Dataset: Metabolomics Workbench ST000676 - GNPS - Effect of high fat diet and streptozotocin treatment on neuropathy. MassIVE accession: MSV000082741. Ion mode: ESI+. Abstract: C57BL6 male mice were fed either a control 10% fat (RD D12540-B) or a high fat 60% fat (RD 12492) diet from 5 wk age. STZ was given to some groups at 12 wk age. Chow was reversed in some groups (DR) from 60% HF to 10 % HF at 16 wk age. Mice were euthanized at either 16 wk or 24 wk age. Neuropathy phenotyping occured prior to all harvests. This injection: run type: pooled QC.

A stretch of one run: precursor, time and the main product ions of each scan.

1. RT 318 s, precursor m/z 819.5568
{"m_z": [217.1580, 218.1612, 219.1727, 220.1781, 221.1796, 346.1744, 347.1812, 429.2406, 564.3510, 565.3472, 566.3536, 633.3171, 633.3449, 634.3453, 690.4083, 701.5582, 723.5467, 746.4519, 746.4810, 784.5027, 784.5291, 819.5488],
 "RelativeIntensity": [0.06, 0.04, 0.25, 0.18, 0.03, 0.03, 0.06, 0.04, 0.04, 0.15, 0.21, 0.03, 0.04, 0.08, 0.12, 0.16, 0.04, 0.03, 0.04, 0.06, 0.08, 1.00]}

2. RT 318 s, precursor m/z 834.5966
{"m_z": [184.0752, 236.2364, 254.2443, 264.2686, 474.4675, 476.4808, 492.4774, 510.4897, 651.5441, 664.4514, 702.5536, 702.5817, 723.5593, 730.5548, 757.4821, 775.5118, 776.5740, 776.6200, 803.5104, 816.5882, 816.6423, 834.5873],
 "RelativeIntensity": [0.04, 0.05, 0.02, 0.02, 0.06, 0.02, 0.28, 0.04, 0.02, 0.02, 0.02, 0.02, 0.06, 0.02, 0.02, 0.04, 0.08, 0.01, 0.03, 0.39, 0.02, 1.00]}

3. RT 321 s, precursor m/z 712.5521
{"m_z": [184.0716, 518.5027, 529.4844, 540.4708, 653.4749, 664.4658, 665.4898, 695.5045, 695.5545, 700.5455, 701.5610, 702.5642],
 "RelativeIntensity": [0.27, 0.02, 0.04, 0.19, 0.08, 0.27, 0.04, 0.09, 0.02, 0.02, 1.00, 0.11]}

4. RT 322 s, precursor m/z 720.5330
{"m_z": [184.0740, 185.0747, 500.4812, 518.4970, 558.5107, 616.1823, 618.1707, 621.3491, 654.4107, 680.4203, 680.4423, 690.9793, 690.9996, 720.5356],
 "RelativeIntensity": [0.05, 0.01, 0.04, 0.05, 0.01, 0.02, 0.01, 0.12, 0.01, 0.01, 0.01, 0.01, 0.02, 1.00]}

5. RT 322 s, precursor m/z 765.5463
{"m_z": [184.0751, 414.2621, 540.4748, 580.5384, 582.4821, 642.4304, 643.4216, 648.4987, 664.4462, 664.4823, 665.4891, 706.4454, 706.4775, 706.5189, 707.5400, 723.5419, 724.5441, 745.5224, 747.5145, 747.5422, 748.5210, 765.5438],
 "RelativeIntensity": [0.04, 0.03, 0.05, 0.08, 0.08, 0.19, 0.02, 0.02, 0.03, 0.06, 0.03, 0.03, 0.04, 0.04, 0.11, 0.38, 0.10, 0.12, 0.03, 0.04, 0.04, 1.00]}

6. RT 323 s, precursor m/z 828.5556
{"m_z": [184.0731, 683.4542, 810.6033, 828.5632],
 "RelativeIntensity": [0.13, 0.03, 0.37, 1.00]}

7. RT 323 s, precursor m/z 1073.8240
{"m_z": [540.4716, 664.4670, 664.4937, 723.5422, 724.5432, 825.6357, 1073.8287],
 "RelativeIntensity": [0.08, 0.12, 0.02, 1.00, 0.23, 0.02, 0.74]}

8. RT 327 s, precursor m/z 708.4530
{"m_z": [88.1134, 184.0754, 429.2400, 430.2445, 488.4908, 593.5207, 621.3443, 649.4988, 691.3860],
 "RelativeIntensity": [1.00, 0.06, 0.08, 0.11, 0.05, 0.24, 0.56, 0.16, 0.11]}

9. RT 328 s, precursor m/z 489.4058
{"m_z": [59.0629, 317.1136, 429.3750, 431.3465, 489.4072],
 "RelativeIntensity": [0.16, 0.01, 0.02, 0.05, 1.00]}

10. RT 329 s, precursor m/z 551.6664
{"m_z": [59.0596, 59.0647, 59.0771, 133.0917, 351.2847, 355.0617, 469.3619, 494.2375, 551.6663],
 "RelativeIntensity": [0.05, 0.11, 0.02, 0.01, 0.01, 0.01, 0.09, 0.01, 1.00]}

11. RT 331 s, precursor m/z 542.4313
{"m_z": [59.0611, 114.0662, 165.0974, 196.9734, 222.9866, 225.0113, 235.0249, 243.0103, 253.0331, 465.3042, 477.2766, 495.3113, 507.3348, 525.3254, 542.4310],
 "RelativeIntensity": [0.01, 0.27, 0.01, 0.02, 0.01, 0.04, 0.04, 0.01, 0.02, 0.01, 0.01, 0.02, 0.19, 0.01, 1.00]}

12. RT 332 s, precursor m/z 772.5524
{"m_z": [184.0724, 529.4725, 637.4249, 652.4766, 653.4627, 653.4957, 711.5364, 712.5449, 713.4460, 737.5006, 772.5481],
 "RelativeIntensity": [0.10, 0.01, 0.01, 0.01, 0.02, 0.01, 0.03, 0.18, 0.01, 0.01, 1.00]}

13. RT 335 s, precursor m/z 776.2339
{"m_z": [146.9806, 184.0715, 207.0312, 223.0630, 266.9994, 281.0511, 297.0829, 341.0178, 355.0702, 371.1017, 389.1133, 415.0389, 429.0887, 445.1198, 503.1067, 519.1387, 571.4736, 593.4553, 717.4486, 730.5469, 741.1930, 776.2342],
 "RelativeIntensity": [0.01, 0.02, 0.01, 0.05, 0.03, 0.12, 0.05, 0.11, 0.30, 0.36, 0.03, 0.02, 0.19, 0.20, 0.14, 0.05, 0.02, 0.26, 0.32, 0.02, 0.17, 1.00]}

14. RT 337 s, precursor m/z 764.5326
{"m_z": [146.9825, 184.0743, 413.2809, 559.4763, 569.4501, 575.5018, 579.5384, 581.4533, 593.4594, 623.4899, 693.4822, 705.4384, 705.4693, 717.4376, 729.5176, 730.5522, 731.5377, 747.5292, 752.5234, 753.5162, 762.1271, 764.5302],
 "RelativeIntensity": [0.01, 0.05, 0.01, 0.01, 0.01, 0.23, 0.06, 0.06, 0.02, 0.02, 0.01, 0.05, 0.02, 0.02, 0.01, 0.02, 0.03, 0.06, 0.14, 0.02, 0.01, 1.00]}

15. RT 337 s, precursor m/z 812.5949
{"m_z": [184.0728, 752.5208, 754.5385, 794.6080, 812.5960],
 "RelativeIntensity": [0.12, 0.07, 1.00, 0.11, 0.84]}

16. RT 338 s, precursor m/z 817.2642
{"m_z": [59.0615, 179.1063, 184.0712, 219.1738, 470.2276, 632.3302, 730.5387, 744.4590, 800.5210, 817.2643],
 "RelativeIntensity": [0.03, 0.05, 0.10, 0.12, 0.03, 0.02, 1.00, 0.03, 0.11, 0.45]}

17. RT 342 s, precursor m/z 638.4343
{"m_z": [88.1130, 223.0560, 271.2112, 279.1136, 335.1826, 433.1582, 453.1234, 509.1890, 565.2446, 565.2701, 621.3094, 638.4293],
 "RelativeIntensity": [0.16, 0.02, 0.02, 0.03, 0.04, 0.03, 0.05, 0.20, 0.11, 0.03, 1.00, 0.99]}

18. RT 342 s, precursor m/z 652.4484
{"m_z": [88.1125, 101.1068, 102.1288, 301.1402, 301.2573, 337.2627, 439.2016, 439.2170, 495.2578, 515.4562, 551.3248, 589.5276, 594.4830, 617.5079, 617.5912, 621.3201, 635.3543, 635.3938, 652.4490],
 "RelativeIntensity": [0.01, 0.05, 0.29, 0.02, 0.01, 0.05, 0.03, 0.04, 0.06, 0.01, 0.17, 0.02, 0.01, 0.13, 0.02, 0.02, 0.18, 0.02, 1.00]}

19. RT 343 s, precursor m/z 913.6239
{"m_z": [184.0719, 779.5542, 806.5302, 808.5577, 826.6154, 853.5209, 854.5671, 854.5975, 855.5739, 913.6313],
 "RelativeIntensity": [0.07, 0.03, 0.04, 0.03, 0.08, 0.08, 0.06, 0.02, 1.00, 0.46]}

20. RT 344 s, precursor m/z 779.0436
{"m_z": [146.9814, 184.0746, 466.2483, 573.4846, 574.4915, 595.4698, 596.4763, 719.4620, 720.4675, 756.5541, 777.0658, 779.0397],
 "RelativeIntensity": [0.12, 0.03, 0.02, 0.09, 0.11, 0.52, 0.67, 0.56, 1.00, 0.05, 0.06, 0.13]}

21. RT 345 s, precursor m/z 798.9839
{"m_z": [149.0249, 167.0331, 184.0733, 185.0746, 279.1658, 391.2705, 391.2897, 392.2841, 392.3099, 680.5132, 697.2878, 738.5541, 739.4653, 739.5116, 739.5632, 740.5154, 740.5381, 782.5764, 792.5527, 794.5577],
 "RelativeIntensity": [0.33, 0.25, 0.96, 0.13, 0.22, 0.48, 1.00, 0.07, 0.15, 0.03, 0.26, 0.13, 0.03, 0.35, 0.25, 0.07, 0.10, 0.17, 0.14, 0.07]}

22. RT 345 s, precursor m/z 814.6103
{"m_z": [184.0733, 756.5571, 814.6067],
 "RelativeIntensity": [0.10, 1.00, 0.24]}

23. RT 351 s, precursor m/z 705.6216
{"m_z": [86.0970, 124.9994, 184.0726, 185.0756, 186.0772, 687.5724, 703.3265],
 "RelativeIntensity": [0.02, 0.05, 1.00, 0.62, 0.35, 0.13, 0.07]}

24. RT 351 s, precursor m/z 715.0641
{"m_z": [184.0733, 185.0759, 542.4932, 543.4957, 666.4847, 667.4859, 703.5782, 704.5820, 705.5840, 715.0634],
 "RelativeIntensity": [0.52, 0.04, 0.20, 0.14, 0.36, 0.30, 0.99, 1.00, 0.07, 0.20]}

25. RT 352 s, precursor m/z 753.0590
{"m_z": [184.0728, 542.4800, 542.4957, 619.4548, 619.4803, 666.4506, 666.4811, 667.5029, 703.5811, 704.5787, 704.6089, 720.4460, 725.5576, 726.5409, 726.5856, 743.4716, 753.0493],
 "RelativeIntensity": [0.39, 0.05, 0.07, 0.04, 0.12, 0.05, 0.20, 0.04, 0.99, 0.06, 0.03, 0.04, 1.00, 0.10, 0.04, 0.17, 0.27]}

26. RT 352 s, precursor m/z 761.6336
{"m_z": [184.0728, 703.5768, 761.6266],
 "RelativeIntensity": [0.22, 1.00, 0.18]}

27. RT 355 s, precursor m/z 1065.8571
{"m_z": [184.0739, 666.4562, 666.4889, 703.5801, 704.5820, 725.5615, 726.5604, 806.5613, 1065.8462],
 "RelativeIntensity": [0.13, 0.02, 0.08, 1.00, 0.12, 0.63, 0.09, 0.02, 0.20]}

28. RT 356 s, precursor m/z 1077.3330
{"m_z": [542.4883, 666.4692, 666.4927, 666.5193, 667.4832, 704.5715, 725.5578, 725.7668, 726.5573, 727.5493, 782.5612, 783.5663, 804.5546, 1077.3429],
 "RelativeIntensity": [0.05, 0.06, 0.04, 0.02, 0.07, 0.05, 0.89, 0.02, 0.53, 0.03, 0.02, 0.05, 0.04, 1.00]}

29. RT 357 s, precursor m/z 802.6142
{"m_z": [184.0726, 219.1739, 220.1773, 619.4682, 743.4641, 744.5560, 782.5736, 785.5356],
 "RelativeIntensity": [0.13, 0.15, 0.06, 0.06, 0.07, 1.00, 0.05, 0.04]}

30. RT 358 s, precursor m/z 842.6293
{"m_z": [184.0730, 783.5750, 784.5783, 842.6219],
 "RelativeIntensity": [0.08, 0.12, 1.00, 0.43]}
